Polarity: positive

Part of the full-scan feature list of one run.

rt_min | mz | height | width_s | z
15.26 | 146.982 | 2.7e1 | 4 | -
15.26 | 581.557 | 2.3e1 | 6 | -
15.27 | 471.300 | 5.9e1 | 9 | -
15.27 | 522.472 | 5.1e1 | 8 | -
15.27 | 662.622 | 3.0e1 | 3 | -
15.27 | 664.617 | 2.9e1 | 3 | -
15.27 | 645.579 | 2.2e1 | 3 | -
15.28 | 101.077 | 6.3e1 | 20 | -
15.28 | 799.474 | 4.9e1 | 6 | -
15.28 | 510.469 | 4.7e1 | 9 | -
15.28 | 142.993 | 3.6e1 | 6 | -
15.28 | 625.623 | 2.3e1 | 3 | -
15.28 | 688.628 | 2.2e1 | 10 | -
15.28 | 467.385 | 1.0e1 | 7 | -
15.29 | 624.590 | 4.7e1 | 6 | -
15.29 | 138.985 | 3.3e1 | 12 | -
15.29 | 156.998 | 1.9e1 | 3 | -
15.29 | 598.432 | 1.9e1 | 4 | -
15.30 | 592.548 | 5.5e1 | 6 | -
15.30 | 582.549 | 4.3e1 | 3 | -
15.30 | 101.015 | 3.9e1 | 28 | -
15.30 | 529.219 | 3.1e1 | 7 | -
15.30 | 546.473 | 2.7e1 | 3 | -
15.30 | 523.474 | 2.5e1 | 5 | -
15.30 | 601.494 | 2.1e1 | 6 | -
15.30 | 582.181 | 1.4e1 | 4 | -
15.30 | 285.909 | 9.1e0 | 5 | -
15.31 | 536.479 | 5.2e1 | 5 | -
15.31 | 548.492 | 4.7e1 | 7 | -
15.31 | 441.283 | 1.9e1 | 4 | -
15.31 | 617.547 | 1.8e1 | 7 | -
15.31 | 685.580 | 1.5e1 | 4 | -
15.31 | 102.510 | 1.5e1 | 9 | -
15.31 | 610.574 | 3.9e1 | 4 | -
15.31 | 561.097 | 3.6e1 | 3 | -
15.31 | 553.525 | 2.8e1 | 9 | -
15.31 | 621.577 | 2.6e1 | 4 | -
15.31 | 543.164 | 1.8e1 | 4 | -
15.31 | 730.643 | 1.4e1 | 3 | -
15.32 | 536.491 | 6.1e1 | 8 | -
15.32 | 245.876 | 4.6e1 | 22 | -
15.32 | 512.488 | 3.4e1 | 10 | -
15.32 | 599.378 | 2.4e1 | 4 | -
15.32 | 716.648 | 1.7e1 | 6 | -
15.32 | 147.945 | 1.3e1 | 4 | -
15.33 | 186.981 | 6.5e1 | 13 | -
15.33 | 100.018 | 6.2e1 | 43 | -
15.33 | 576.512 | 5.0e1 | 16 | -
15.33 | 480.424 | 2.7e1 | 3 | -
15.33 | 600.382 | 2.4e1 | 3 | -
15.33 | 597.594 | 2.4e1 | 5 | -
15.33 | 515.331 | 2.2e1 | 6 | -
15.33 | 286.894 | 2.0e1 | 10 | -
15.33 | 513.505 | 1.6e1 | 3 | -
15.33 | 615.518 | 1.3e1 | 3 | -
15.34 | 604.541 | 4.2e1 | 5 | -
15.34 | 520.455 | 3.8e1 | 23 | -
15.34 | 671.578 | 1.4e1 | 5 | -
15.34 | 105.959 | 8.1e0 | 5 | -
15.35 | 284.900 | 4.7e1 | 3 | -
15.35 | 554.522 | 4.6e1 | 11 | -
15.35 | 636.594 | 4.5e1 | 7 | -
15.35 | 650.622 | 3.1e1 | 10 | -
15.35 | 494.451 | 3.0e1 | 4 | -
15.35 | 518.447 | 2.9e1 | 5 | -
15.35 | 167.989 | 1.6e1 | 7 | -
15.36 | 313.263 | 5.4e1 | 7 | -
15.36 | 662.609 | 3.7e1 | 4 | 1
15.36 | 676.625 | 3.4e1 | 5 | -
15.36 | 137.971 | 1.4e1 | 6 | -
15.36 | 554.530 | 4.2e1 | 5 | -
15.36 | 637.610 | 2.6e1 | 4 | -
15.36 | 561.480 | 2.5e1 | 4 | -
15.36 | 714.641 | 1.7e1 | 3 | -
15.36 | 478.400 | 1.3e1 | 4 | -
15.36 | 756.663 | 1.3e1 | 9 | -
15.36 | 338.326 | 1.0e1 | 4 | -
15.37 | 592.538 | 4.9e1 | 4 | -
15.37 | 526.500 | 4.5e1 | 8 | -
15.37 | 630.560 | 3.5e1 | 3 | -
15.37 | 704.660 | 2.1e1 | 3 | -
15.37 | 146.989 | 1.9e1 | 4 | -
15.37 | 659.581 | 1.9e1 | 9 | -
15.37 | 696.610 | 1.7e1 | 5 | -
15.38 | 101.076 | 6.0e1 | 4 | -
15.38 | 610.596 | 4.1e1 | 3 | -
15.38 | 577.513 | 2.9e1 | 14 | -
15.38 | 539.511 | 2.7e1 | 8 | -
15.38 | 690.620 | 2.6e1 | 3 | -
15.38 | 605.532 | 2.5e1 | 6 | -
15.38 | 689.627 | 1.4e1 | 3 | -
15.39 | 522.463 | 4.9e1 | 3 | -
15.39 | 648.607 | 4.4e1 | 7 | -
15.39 | 799.462 | 3.9e1 | 3 | -
15.39 | 677.637 | 2.3e1 | 3 | -
15.39 | 505.233 | 2.1e1 | 5 | -
15.39 | 514.505 | 1.9e1 | 3 | -
15.40 | 622.586 | 5.8e1 | 6 | -
15.40 | 634.583 | 5.2e1 | 11 | -
15.40 | 553.521 | 2.7e1 | 5 | -
15.40 | 551.497 | 2.4e1 | 6 | -
15.40 | 525.488 | 2.4e1 | 6 | -
15.40 | 700.633 | 2.1e1 | 6 | -
15.41 | 550.502 | 6.5e1 | 23 | -
15.41 | 564.519 | 5.7e1 | 5 | -
15.41 | 562.501 | 5.2e1 | 5 | -
15.41 | 579.531 | 3.5e1 | 11 | -
15.41 | 586.498 | 3.2e1 | 5 | -
15.41 | 598.582 | 2.1e1 | 7 | -
15.41 | 679.636 | 1.9e1 | 8 | -
15.41 | 582.429 | 1.5e1 | 3 | -
15.41 | 182.190 | 1.0e1 | 6 | -
15.41 | 102.515 | 8.1e0 | 4 | -
15.42 | 536.480 | 6.4e1 | 5 | -
15.42 | 674.614 | 4.0e1 | 3 | -
15.42 | 646.571 | 3.7e1 | 7 | -
15.42 | 593.551 | 3.2e1 | 7 | -
15.42 | 633.569 | 2.9e1 | 3 | -
15.42 | 658.578 | 2.9e1 | 7 | -
15.42 | 575.491 | 2.7e1 | 7 | -
15.42 | 567.537 | 2.4e1 | 7 | -
15.42 | 468.431 | 1.9e1 | 9 | -
15.42 | 229.139 | 1.4e1 | 8 | -
15.42 | 726.661 | 1.1e1 | 6 | -
15.42 | 142.994 | 4.2e1 | 20 | -
15.42 | 678.645 | 2.0e1 | 3 | -
15.42 | 513.496 | 1.7e1 | 4 | -
15.42 | 653.575 | 1.6e1 | 4 | -
15.42 | 125.977 | 8.2e0 | 5 | -
15.43 | 524.481 | 5.7e1 | 10 | -
15.43 | 144.984 | 5.4e1 | 5 | -
15.43 | 471.295 | 4.5e1 | 4 | -
15.43 | 427.284 | 2.9e1 | 3 | -
15.43 | 535.474 | 2.5e1 | 8 | -
15.43 | 244.877 | 1.3e1 | 6 | -
15.44 | 574.500 | 4.7e1 | 12 | -
15.44 | 482.446 | 3.4e1 | 8 | -
15.44 | 656.575 | 2.6e1 | 3 | -
15.44 | 673.596 | 2.1e1 | 4 | -
15.44 | 507.444 | 2.0e1 | 5 | -
15.45 | 496.456 | 4.3e1 | 15 | -
15.45 | 494.439 | 3.4e1 | 3 | -
15.45 | 561.494 | 3.1e1 | 7 | -
15.45 | 457.309 | 1.7e1 | 3 | -
15.45 | 113.523 | 8.6e0 | 3 | -
15.46 | 618.562 | 5.2e1 | 4 | -
15.46 | 684.602 | 2.5e1 | 5 | -
15.46 | 589.519 | 2.4e1 | 6 | -
15.46 | 629.523 | 1.6e1 | 5 | -
15.46 | 182.193 | 1.5e1 | 4 | -
15.47 | 534.471 | 5.4e1 | 13 | -
15.47 | 674.604 | 3.9e1 | 7 | -
15.47 | 165.997 | 3.9e1 | 3 | -
15.47 | 616.532 | 3.8e1 | 9 | -
15.47 | 553.512 | 3.1e1 | 4 | -
15.47 | 630.561 | 2.5e1 | 4 | -
15.47 | 113.971 | 1.5e1 | 7 | -
15.47 | 536.488 | 6.4e1 | 4 | -
15.47 | 580.541 | 5.4e1 | 12 | -
15.47 | 495.439 | 1.3e1 | 4 | -
15.48 | 526.508 | 4.6e1 | 9 | -
15.48 | 520.464 | 3.6e1 | 7 | -
15.48 | 605.555 | 2.8e1 | 4 | -
15.48 | 615.503 | 1.9e1 | 5 | -
15.49 | 512.486 | 4.3e1 | 4 | -
15.49 | 607.565 | 3.6e1 | 2 | -
15.49 | 223.983 | 3.5e1 | 4 | -
15.49 | 549.478 | 3.3e1 | 9 | -
15.49 | 642.549 | 3.3e1 | 12 | 1
15.49 | 672.590 | 2.7e1 | 6 | -
15.49 | 619.556 | 2.4e1 | 4 | -
15.49 | 541.515 | 2.1e1 | 4 | -
15.49 | 547.472 | 1.8e1 | 11 | -
15.49 | 713.627 | 1.4e1 | 4 | -
15.49 | 442.411 | 8.2e0 | 4 | -
15.50 | 590.527 | 5.7e1 | 22 | -
15.50 | 510.477 | 4.9e1 | 3 | -
15.50 | 508.455 | 3.9e1 | 17 | -
15.50 | 598.451 | 2.2e1 | 5 | -
15.50 | 663.611 | 2.1e1 | 7 | -
15.51 | 614.521 | 2.7e1 | 5 | -
15.51 | 478.413 | 2.3e1 | 5 | -
15.51 | 689.626 | 2.0e1 | 7 | -
15.51 | 715.142 | 1.7e1 | 3 | -
15.51 | 273.156 | 1.4e1 | 4 | -
15.52 | 622.586 | 5.6e1 | 5 | -
15.52 | 427.279 | 3.3e1 | 4 | -
15.52 | 649.600 | 3.1e1 | 8 | -
15.52 | 525.473 | 2.4e1 | 5 | -
15.52 | 521.454 | 2.0e1 | 3 | -
15.53 | 604.533 | 5.6e1 | 3 | -
15.53 | 632.561 | 5.0e1 | 4 | -
15.53 | 498.477 | 3.2e1 | 3 | -
15.53 | 470.448 | 2.1e1 | 7 | -
15.53 | 137.968 | 1.2e1 | 4 | -
15.53 | 102.515 | 9.1e0 | 7 | -
15.53 | 144.984 | 5.4e1 | 5 | -
15.53 | 650.612 | 5.3e1 | 10 | -
15.53 | 182.965 | 5.2e1 | 6 | -
15.53 | 494.439 | 3.7e1 | 7 | -
15.53 | 609.584 | 3.1e1 | 2 | -
15.53 | 647.579 | 2.8e1 | 7 | -
15.53 | 677.618 | 2.4e1 | 9 | -
15.53 | 571.441 | 1.4e1 | 8 | -
15.53 | 136.029 | 1.0e1 | 5 | -
15.54 | 243.882 | 6.1e1 | 7 | -
15.54 | 548.484 | 5.7e1 | 18 | -
15.54 | 596.570 | 5.0e1 | 3 | -
15.54 | 588.513 | 4.4e1 | 3 | -
15.54 | 186.983 | 4.1e1 | 5 | -
15.54 | 532.454 | 2.9e1 | 14 | -
15.54 | 702.631 | 2.3e1 | 5 | -
15.54 | 484.456 | 2.2e1 | 8 | -
15.54 | 681.662 | 1.5e1 | 6 | -
15.55 | 614.530 | 3.1e1 | 5 | -
15.55 | 482.457 | 2.2e1 | 6 | -
15.55 | 928.142 | 1.6e1 | 5 | -
15.55 | 687.616 | 1.6e1 | 4 | -
15.55 | 182.190 | 1.6e1 | 4 | -
15.55 | 102.133 | 1.5e1 | 7 | -
15.56 | 621.571 | 3.6e1 | 5 | -
15.56 | 565.523 | 3.6e1 | 12 | -
15.56 | 572.478 | 3.4e1 | 5 | -
15.56 | 245.876 | 3.1e1 | 14 | -
15.56 | 101.017 | 1.9e1 | 6 | -
15.56 | 499.473 | 1.4e1 | 5 | -
15.56 | 486.481 | 1.4e1 | 6 | -
15.56 | 171.149 | 1.1e1 | 6 | -
15.57 | 182.962 | 5.5e1 | 24 | 1
15.57 | 534.480 | 4.6e1 | 7 | -
15.57 | 593.540 | 3.7e1 | 5 | -
15.57 | 690.637 | 2.6e1 | 4 | -
15.57 | 138.982 | 2.2e1 | 5 | -
15.57 | 186.148 | 1.4e1 | 4 | -
15.57 | 500.494 | 1.2e1 | 4 | -
15.58 | 536.487 | 6.1e1 | 6 | -
15.58 | 600.510 | 3.5e1 | 14 | -
15.58 | 688.628 | 3.5e1 | 15 | -
15.58 | 546.477 | 3.4e1 | 3 | -
15.58 | 589.529 | 2.8e1 | 9 | -
15.58 | 466.395 | 1.9e1 | 7 | -
15.58 | 504.424 | 1.4e1 | 9 | -
15.58 | 540.517 | 6.0e1 | 18 | -
15.58 | 600.376 | 4.6e1 | 3 | -
15.58 | 660.596 | 4.6e1 | 20 | -
15.58 | 553.519 | 4.2e1 | 10 | -
15.58 | 535.479 | 2.7e1 | 3 | -
15.58 | 301.142 | 1.8e1 | 5 | -
15.58 | 743.630 | 1.1e1 | 5 | -
15.58 | 490.411 | 1.0e1 | 6 | -
15.59 | 524.487 | 5.2e1 | 5 | -
15.59 | 660.587 | 4.1e1 | 5 | -
15.59 | 624.596 | 3.9e1 | 3 | -
15.59 | 599.386 | 3.9e1 | 6 | -
15.59 | 605.549 | 3.7e1 | 7 | -
15.59 | 609.570 | 3.2e1 | 7 | -
15.59 | 597.555 | 2.0e1 | 3 | -
15.60 | 622.586 | 5.9e1 | 2 | -
15.60 | 632.570 | 5.1e1 | 21 | -
15.60 | 662.614 | 4.5e1 | 14 | 1
15.60 | 644.559 | 4.4e1 | 7 | -
15.60 | 567.534 | 3.9e1 | 8 | -
15.60 | 525.486 | 2.9e1 | 5 | -
15.61 | 634.591 | 5.4e1 | 6 | -
15.61 | 672.605 | 3.3e1 | 4 | -
15.61 | 661.597 | 3.3e1 | 3 | -
15.61 | 637.617 | 3.2e1 | 3 | -
15.61 | 284.904 | 3.1e1 | 6 | -
15.61 | 537.491 | 2.9e1 | 11 | -
15.61 | 693.669 | 1.6e1 | 6 | -
15.62 | 638.615 | 4.1e1 | 7 | -
15.62 | 603.529 | 3.5e1 | 15 | -
15.62 | 607.556 | 3.4e1 | 9 | -
15.62 | 656.545 | 2.7e1 | 6 | -
15.62 | 506.440 | 2.6e1 | 4 | -
15.62 | 471.286 | 2.5e1 | 4 | -
15.62 | 523.468 | 2.4e1 | 3 | -
15.62 | 215.124 | 1.5e1 | 4 | -
15.63 | 498.473 | 4.1e1 | 7 | -
15.63 | 541.516 | 2.9e1 | 6 | -
15.63 | 663.612 | 2.6e1 | 7 | -
15.63 | 533.450 | 1.6e1 | 3 | -
15.63 | 113.524 | 1.2e1 | 4 | -
15.63 | 110.026 | 1.0e1 | 7 | -
15.64 | 140.999 | 6.3e1 | 19 | -
15.64 | 602.524 | 5.0e1 | 14 | -
15.64 | 507.237 | 3.4e1 | 4 | -
15.64 | 572.490 | 3.2e1 | 7 | -
15.64 | 589.509 | 2.9e1 | 10 | -
15.64 | 693.631 | 1.9e1 | 4 | -
15.64 | 667.654 | 1.4e1 | 7 | -
15.64 | 337.256 | 1.4e1 | 4 | -
15.64 | 526.498 | 4.8e1 | 6 | -
15.64 | 560.491 | 4.1e1 | 9 | -
15.64 | 654.543 | 2.4e1 | 6 | -
15.64 | 530.435 | 1.9e1 | 9 | -
15.64 | 156.991 | 1.3e1 | 5 | -
15.65 | 660.611 | 5.0e1 | 5 | 1
15.65 | 684.594 | 2.7e1 | 15 | -
15.65 | 427.286 | 2.6e1 | 4 | -
15.65 | 441.276 | 2.0e1 | 3 | -
15.65 | 514.502 | 1.9e1 | 6 | -
15.65 | 716.123 | 1.4e1 | 4 | -
15.66 | 338.328 | 5.0e1 | 11 | -
15.66 | 165.992 | 3.1e1 | 5 | -
15.66 | 413.250 | 2.7e1 | 19 | -
15.66 | 229.139 | 2.2e1 | 7 | -
15.66 | 509.453 | 2.1e1 | 4 | -
15.66 | 103.961 | 1.6e1 | 14 | -
15.66 | 531.249 | 1.2e1 | 5 | -
15.67 | 406.310 | 6.0e1 | 9 | -
15.67 | 676.623 | 4.1e1 | 6 | -
15.67 | 614.534 | 3.7e1 | 3 | -
15.67 | 551.492 | 3.7e1 | 10 | -
15.67 | 637.604 | 2.8e1 | 5 | -
15.67 | 542.532 | 2.7e1 | 4 | -
15.67 | 478.415 | 2.1e1 | 5 | -
15.68 | 520.450 | 3.8e1 | 14 | -
15.68 | 674.605 | 3.8e1 | 4 | -
15.68 | 551.503 | 3.3e1 | 14 | -
15.68 | 494.433 | 2.9e1 | 5 | -
15.68 | 612.449 | 2.6e1 | 5 | -
15.68 | 708.660 | 2.6e1 | 3 | -
15.68 | 671.578 | 1.5e1 | 5 | -
15.69 | 596.568 | 5.6e1 | 5 | -
15.69 | 574.497 | 5.3e1 | 30 | -
15.69 | 932.555 | 4.3e1 | 7 | -
15.69 | 686.606 | 3.7e1 | 9 | -
15.69 | 496.466 | 3.6e1 | 5 | -
15.69 | 603.520 | 3.3e1 | 7 | -
15.69 | 569.553 | 3.2e1 | 5 | -
15.69 | 523.475 | 2.9e1 | 5 | -
15.69 | 675.617 | 2.9e1 | 7 | -
15.69 | 555.523 | 2.8e1 | 3 | -
15.69 | 519.440 | 1.4e1 | 3 | -
15.69 | 648.600 | 6.3e1 | 18 | -
15.69 | 510.473 | 5.5e1 | 12 | 1
15.69 | 507.246 | 3.6e1 | 5 | -
15.69 | 525.487 | 3.2e1 | 4 | -
15.69 | 535.470 | 2.8e1 | 4 | -
15.69 | 583.571 | 2.6e1 | 6 | -
15.69 | 643.552 | 1.9e1 | 7 | -
15.70 | 243.882 | 4.9e1 | 7 | -
15.70 | 660.594 | 4.5e1 | 4 | -
15.70 | 633.565 | 3.0e1 | 4 | -
15.70 | 666.641 | 2.9e1 | 4 | -
15.70 | 498.476 | 2.7e1 | 4 | -
15.70 | 706.660 | 2.6e1 | 5 | -
15.70 | 754.667 | 1.3e1 | 6 | -
15.71 | 595.556 | 4.5e1 | 9 | -
15.71 | 652.620 | 4.2e1 | 5 | -
15.71 | 573.475 | 2.1e1 | 7 | -
15.71 | 441.285 | 1.8e1 | 5 | -
15.71 | 100.966 | 1.4e1 | 5 | -
15.71 | 286.899 | 1.3e1 | 3 | -
15.72 | 500.485 | 1.4e1 | 11 | -
15.72 | 530.353 | 1.0e1 | 4 | -
15.72 | 124.094 | 9.1e0 | 5 | -
15.73 | 141.990 | 4.6e1 | 7 | -
15.73 | 542.544 | 2.7e1 | 5 | -
15.73 | 514.492 | 2.4e1 | 4 | -
15.73 | 301.139 | 1.7e1 | 6 | -
15.73 | 138.979 | 1.4e1 | 5 | -
15.73 | 515.342 | 1.3e1 | 5 | -
15.74 | 593.553 | 4.4e1 | 6 | -
15.74 | 678.642 | 4.2e1 | 4 | -
15.74 | 628.535 | 3.8e1 | 10 | -
15.74 | 716.642 | 2.7e1 | 10 | -
15.74 | 689.641 | 1.7e1 | 5 | -
15.74 | 468.437 | 1.5e1 | 4 | -
15.74 | 557.431 | 1.1e1 | 4 | -
15.75 | 536.487 | 6.4e1 | 6 | -
15.75 | 540.517 | 6.1e1 | 19 | -
15.75 | 607.564 | 5.1e1 | 8 | -
15.75 | 581.543 | 4.6e1 | 9 | -
15.75 | 684.602 | 2.9e1 | 4 | -
15.75 | 585.477 | 1.4e1 | 3 | -
15.75 | 574.363 | 1.4e1 | 6 | -
15.75 | 545.447 | 1.1e1 | 3 | -
15.75 | 506.437 | 2.8e1 | 5 | -
15.75 | 521.457 | 1.9e1 | 6 | -
15.76 | 524.487 | 6.5e1 | 8 | -
15.76 | 560.479 | 4.3e1 | 5 | -
15.76 | 508.462 | 4.2e1 | 4 | -
15.76 | 512.487 | 3.9e1 | 4 | -
15.76 | 563.503 | 3.8e1 | 20 | -
15.76 | 704.638 | 3.7e1 | 5 | -
15.76 | 589.520 | 3.2e1 | 4 | -
15.76 | 573.372 | 3.0e1 | 4 | -
15.76 | 730.639 | 3.0e1 | 5 | -
15.76 | 687.617 | 1.8e1 | 5 | -
15.76 | 499.470 | 1.4e1 | 6 | -
15.77 | 623.589 | 3.5e1 | 6 | -
15.77 | 573.361 | 2.9e1 | 6 | -
15.77 | 383.261 | 1.5e1 | 5 | -
15.77 | 557.541 | 1.2e1 | 9 | -
15.77 | 100.961 | 1.1e1 | 5 | -
15.78 | 550.495 | 6.3e1 | 6 | -
15.78 | 660.592 | 5.1e1 | 2 | -
15.78 | 485.317 | 4.5e1 | 7 | -
